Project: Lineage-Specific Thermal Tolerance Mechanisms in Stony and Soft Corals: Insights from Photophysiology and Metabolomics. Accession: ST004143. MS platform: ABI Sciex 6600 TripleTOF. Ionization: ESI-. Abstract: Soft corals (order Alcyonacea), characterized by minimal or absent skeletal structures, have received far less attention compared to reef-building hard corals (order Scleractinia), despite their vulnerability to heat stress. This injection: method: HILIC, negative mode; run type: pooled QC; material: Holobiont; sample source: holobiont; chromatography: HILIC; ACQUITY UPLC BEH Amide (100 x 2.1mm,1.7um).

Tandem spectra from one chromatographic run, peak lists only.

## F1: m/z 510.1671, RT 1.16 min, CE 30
(110.028 5);
(112.016 5);
(112.039 5);
(124.038 12);
(141.052 7);
(156.066 100);
(185.042 7);
(236.057 5);
(303.185 4);
(321.109 9);
(405.274 5)

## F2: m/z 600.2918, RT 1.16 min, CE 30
(61.984 9);
(129.019 34);
(152.997 33);
(156.066 100);
(303.231 77);
(411.129 36);
(600.287 69)

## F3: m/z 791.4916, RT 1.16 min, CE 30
(750.555 1);
(788.989 1);
(791.499 100)

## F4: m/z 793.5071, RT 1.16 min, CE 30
(791.490 1);
(793.514 100)

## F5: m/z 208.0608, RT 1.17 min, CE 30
(59.014 37);
(65.999 83);
(69.033 11);
(78.031 11);
(79.957 100);
(80.967 26);
(94.027 28);
(136.050 15);
(148.037 31);
(164.074 16)

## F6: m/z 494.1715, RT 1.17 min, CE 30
(126.056 100);
(250.075 10);
(272.093 6)

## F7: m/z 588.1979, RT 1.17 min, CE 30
(156.064 23);
(184.057 4);
(199.060 6);
(222.074 5);
(353.098 4);
(399.137 100);
(580.318 4)

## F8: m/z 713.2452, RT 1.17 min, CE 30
(156.066 18);
(524.189 100);
(524.295 11)

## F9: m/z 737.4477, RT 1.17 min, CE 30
(156.065 1);
(303.227 1);
(548.300 2);
(735.104 1);
(737.445 100)

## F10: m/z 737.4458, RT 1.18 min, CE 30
(156.061 1);
(303.231 1);
(548.294 4);
(550.320 2);
(737.448 100)

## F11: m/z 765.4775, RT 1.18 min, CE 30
(765.480 100)

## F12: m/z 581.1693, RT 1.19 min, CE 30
(112.038 4);
(142.049 20);
(149.034 8);
(152.995 9);
(154.015 7);
(177.028 6);
(223.070 100);
(267.060 8);
(267.097 6);
(283.263 4);
(348.118 7)

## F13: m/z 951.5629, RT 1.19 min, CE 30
(863.475 8);
(863.516 1);
(919.500 1);
(919.521 2);
(919.557 8);
(948.516 2);
(951.564 100)

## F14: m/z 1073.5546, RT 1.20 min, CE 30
(89.024 4);
(116.938 3);
(117.020 25);
(304.109 4);
(699.349 14);
(699.370 9);
(766.573 51);
(884.567 52);
(884.608 52);
(951.537 7);
(951.591 11);
(955.510 7);
(955.538 11);
(1073.559 100)

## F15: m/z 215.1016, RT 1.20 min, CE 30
(43.020 56);
(45.033 51);
(50.006 27);
(59.015 37);
(65.001 39);
(79.955 43);
(93.016 37);
(96.956 66);
(99.007 38);
(100.010 48);
(125.991 54);
(135.046 100)

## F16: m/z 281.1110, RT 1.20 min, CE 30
(59.011 16);
(61.990 47);
(61.995 8);
(74.022 9);
(124.009 46);
(147.015 6);
(149.009 54);
(174.999 20);
(206.046 100)

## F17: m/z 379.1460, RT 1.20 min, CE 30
(59.015 23);
(61.987 40);
(85.043 14);
(96.008 14);
(97.030 29);
(112.043 77);
(129.032 62);
(129.056 75);
(137.095 9);
(141.056 100);
(149.035 9);
(155.102 46);
(177.026 19);
(190.004 40);
(195.136 51);
(299.238 38)

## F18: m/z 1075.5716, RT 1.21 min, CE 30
(89.022 2);
(117.018 23);
(655.331 4);
(681.346 2);
(699.330 2);
(699.356 3);
(886.606 10);
(935.583 2);
(957.499 1);
(957.546 13);
(1075.584 100)

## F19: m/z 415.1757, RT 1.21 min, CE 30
(99.011 24);
(112.043 19);
(124.002 34);
(159.119 8);
(161.042 23);
(199.132 34);
(377.237 100);
(377.256 24)

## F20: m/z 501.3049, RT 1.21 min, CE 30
(66.000 4);
(78.958 6);
(89.025 5);
(117.019 7);
(138.054 6);
(138.994 6);
(152.997 6);
(258.077 21);
(312.073 10);
(312.182 6);
(365.262 7);
(419.246 31);
(474.290 100)

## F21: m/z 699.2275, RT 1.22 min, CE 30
(156.066 26);
(301.217 41);
(397.123 31);
(415.142 94);
(510.158 100);
(510.182 35)

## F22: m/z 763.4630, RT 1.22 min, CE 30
(763.466 100)

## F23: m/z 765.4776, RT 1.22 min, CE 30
(763.471 1);
(765.478 100)

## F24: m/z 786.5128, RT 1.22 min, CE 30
(726.553 5);
(750.545 5);
(765.483 100);
(786.509 5)

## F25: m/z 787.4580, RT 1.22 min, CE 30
(727.541 7);
(751.557 4);
(760.507 1);
(787.457 100)

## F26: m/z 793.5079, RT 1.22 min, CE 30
(793.510 100)

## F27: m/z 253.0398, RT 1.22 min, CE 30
(57.034 8);
(61.989 100);
(62.985 11);
(63.993 36);
(65.999 13);
(71.017 7)

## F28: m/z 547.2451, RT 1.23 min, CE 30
(89.024 61);
(253.081 20);
(288.154 22);
(299.034 67);
(299.052 45);
(332.147 47);
(377.262 100)

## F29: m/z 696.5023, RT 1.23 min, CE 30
(299.040 6);
(314.085 6);
(669.474 46);
(669.504 88);
(696.501 100)

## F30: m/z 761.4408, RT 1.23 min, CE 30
(759.010 1);
(761.446 100)

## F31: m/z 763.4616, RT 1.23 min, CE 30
(763.465 100)

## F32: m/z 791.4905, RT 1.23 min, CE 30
(717.516 1);
(750.532 1);
(763.451 5);
(763.468 13);
(788.972 1);
(791.497 100)

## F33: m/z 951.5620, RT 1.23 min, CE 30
(705.412 1);
(762.459 1);
(791.495 7);
(863.471 5);
(919.544 11);
(948.598 1);
(951.568 100)

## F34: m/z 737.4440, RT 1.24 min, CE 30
(377.237 1);
(509.209 1);
(548.291 3);
(737.451 100)

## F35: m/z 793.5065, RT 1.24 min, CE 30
(790.967 1);
(793.513 100)

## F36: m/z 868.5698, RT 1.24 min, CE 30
(89.024 13);
(117.018 41);
(750.546 100);
(793.497 43);
(793.521 51);
(794.548 16);
(794.594 11)

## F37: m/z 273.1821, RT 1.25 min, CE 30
(45.036 28);
(85.008 96);
(89.023 88);
(125.023 46);
(145.027 100)

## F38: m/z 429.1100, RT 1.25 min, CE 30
(124.040 20);
(196.060 100);
(240.052 43)

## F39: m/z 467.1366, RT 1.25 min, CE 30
(153.030 100)

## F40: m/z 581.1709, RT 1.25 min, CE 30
(112.039 7);
(142.049 20);
(149.033 5);
(152.994 15);
(154.003 4);
(177.027 4);
(223.072 100);
(235.069 4);
(267.067 10);
(267.095 7);
(283.271 4);
(284.260 5);
(392.112 14)

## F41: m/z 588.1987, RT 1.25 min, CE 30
(156.065 23);
(199.058 5);
(210.039 5);
(222.075 7);
(399.136 100)

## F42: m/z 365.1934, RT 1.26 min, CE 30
(43.021 5);
(57.035 7);
(95.051 7);
(97.028 5);
(111.047 8);
(111.083 5);
(130.023 5);
(135.050 5);
(137.059 17);
(139.077 5);
(141.090 12);
(149.098 6);
(152.052 5);
(167.110 5);
(175.113 8);
(179.105 6);
(189.088 6);
(203.076 9);
(220.109 12);
(285.186 5);
(329.246 14);
(347.256 100)

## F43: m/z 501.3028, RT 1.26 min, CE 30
(78.958 7);
(112.037 6);
(117.017 10);
(308.257 7);
(401.238 6);
(419.254 34);
(474.297 100)

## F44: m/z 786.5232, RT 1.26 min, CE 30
(163.019 3);
(179.054 3);
(597.440 3);
(726.543 7);
(726.565 4);
(743.495 23);
(750.514 3);
(750.543 39);
(786.524 100)

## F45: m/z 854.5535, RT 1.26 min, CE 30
(89.023 4);
(117.018 13);
(736.531 22);
(780.585 100);
(788.519 5);
(854.560 15)

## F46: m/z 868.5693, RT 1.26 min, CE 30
(89.024 10);
(117.020 50);
(570.482 5);
(750.548 100);
(794.551 16);
(794.571 7);
(794.605 6);
(868.571 57)

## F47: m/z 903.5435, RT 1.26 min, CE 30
(299.040 4);
(507.214 1);
(507.230 5);
(537.248 3);
(547.200 4);
(547.226 2);
(700.519 2);
(750.558 8);
(763.450 8);
(763.465 2);
(785.420 7);
(785.446 19);
(785.603 6);
(868.546 1);
(903.537 100)

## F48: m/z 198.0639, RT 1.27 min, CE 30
(40.027 53);
(42.003 18);
(52.021 40);
(80.014 100)

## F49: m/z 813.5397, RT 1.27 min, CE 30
(61.989 100);
(275.199 5);
(738.494 9);
(739.474 12);
(739.506 31);
(739.538 32);
(750.533 9);
(752.556 39);
(753.544 15);
(753.594 21);
(813.546 84)

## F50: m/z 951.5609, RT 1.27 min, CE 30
(467.191 1);
(721.437 1);
(722.431 1);
(863.473 4);
(863.531 1);
(919.545 12);
(948.557 1);
(951.568 100)

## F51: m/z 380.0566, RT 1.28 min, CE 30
(41.999 8);
(106.030 8);
(112.043 11);
(116.929 11);
(124.039 12);
(129.031 12);
(137.029 9);
(137.041 9);
(165.018 10);
(170.019 25);
(172.036 7);
(196.055 15);
(196.067 11);
(216.022 15);
(218.042 100);
(223.078 16);
(234.033 8);
(240.048 16);
(262.025 13)

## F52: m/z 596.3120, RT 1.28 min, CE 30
(156.070 30);
(171.007 16);
(240.021 6);
(281.247 20);
(314.056 14);
(399.146 100);
(407.259 73)

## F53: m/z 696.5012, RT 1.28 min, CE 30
(669.494 83);
(696.504 100)

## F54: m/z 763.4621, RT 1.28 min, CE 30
(763.466 100)

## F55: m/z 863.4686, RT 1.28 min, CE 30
(763.468 100);
(836.550 5)

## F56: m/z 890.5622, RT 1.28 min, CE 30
(125.034 16);
(486.290 28);
(713.472 25);
(713.502 19);
(713.535 30);
(714.482 19);
(714.547 25);
(732.597 21);
(772.473 13);
(772.514 40);
(772.576 40);
(772.602 97);
(863.510 23);
(863.570 100);
(890.566 45)

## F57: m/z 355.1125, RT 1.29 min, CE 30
(54.036 9);
(85.026 14);
(97.998 19);
(112.019 43);
(113.061 21);
(117.019 21);
(125.994 13);
(126.055 91);
(138.002 14);
(141.018 83);
(152.002 14);
(163.013 20);
(165.012 5);
(319.222 100);
(337.239 21)

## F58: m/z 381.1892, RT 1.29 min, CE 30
(61.990 38);
(66.001 13);
(85.032 56);
(126.053 100);
(130.013 37);
(155.108 20);
(167.106 52);
(183.099 93)

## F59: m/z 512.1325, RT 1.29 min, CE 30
(112.037 8);
(124.046 6);
(148.006 20);
(156.065 13);
(157.066 9);
(161.045 7);
(178.051 8);
(180.036 6);
(198.040 6);
(226.065 19);
(245.087 11);
(251.057 9);
(253.086 32);
(254.103 28);
(275.203 75);
(276.201 100);
(278.077 12);
(296.112 7);
(323.046 8);
(323.174 13);
(421.263 20);
(476.310 42)

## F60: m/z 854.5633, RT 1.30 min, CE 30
(89.025 5);
(117.018 25);
(736.525 66);
(780.588 100);
(854.558 14)
